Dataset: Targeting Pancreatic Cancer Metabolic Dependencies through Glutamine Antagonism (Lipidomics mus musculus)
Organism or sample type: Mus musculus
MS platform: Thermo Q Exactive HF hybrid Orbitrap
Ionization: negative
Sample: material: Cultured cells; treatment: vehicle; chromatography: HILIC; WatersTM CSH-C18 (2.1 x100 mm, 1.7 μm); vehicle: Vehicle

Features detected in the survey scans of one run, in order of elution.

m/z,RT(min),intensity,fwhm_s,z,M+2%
483.273,2.08,6.4e3,16,-,-
503.207,2.10,2.1e4,10,1,-
571.194,2.10,1.5e4,11,1,-
653.197,2.10,8.2e3,7,-,-
459.159,2.10,7.6e3,9,-,-
436.322,2.10,7.1e3,7,-,-
397.159,2.12,2.9e4,12,1,37
459.150,2.12,2.3e4,11,1,-
479.162,2.12,8.8e3,11,-,-
701.390,2.12,7.2e3,8,-,-
585.210,2.12,7.0e3,13,-,-
424.178,2.14,7.2e4,10,1,4
509.289,2.14,4.6e4,9,1,-
506.181,2.14,7.0e3,11,-,-
355.228,2.16,2.6e4,8,1,-
552.331,2.19,1.9e4,13,-,-
448.344,2.19,8.7e3,9,-,-
538.316,2.19,7.2e3,13,-,-
623.322,2.23,2.4e4,12,1,10
411.255,2.25,1.1e4,8,1,-
450.263,2.25,8.5e3,9,1,-
557.311,2.32,8.6e3,8,1,-
418.354,2.34,4.5e4,8,1,-
404.339,2.34,1.7e4,8,1,-
436.344,2.36,4.6e4,9,1,3
585.306,2.36,8.4e3,8,-,-
463.220,2.36,6.2e3,17,-,-
460.245,2.38,1.4e4,20,1,-
583.327,2.41,2.8e4,8,1,-
387.234,2.41,1.9e4,8,1,-
446.230,2.41,7.6e3,20,1,-
441.204,2.47,6.2e3,7,-,-
350.936,2.56,9.3e3,74,-,-
418.924,2.56,6.4e3,44,-,-
424.286,2.58,5.9e4,7,1,-
373.011,2.58,3.4e4,14,-,-
463.328,2.60,2.4e4,10,1,-
491.280,2.60,1.9e4,10,-,-
367.150,2.60,1.2e4,13,-,-
521.275,2.60,1.1e4,10,-,-
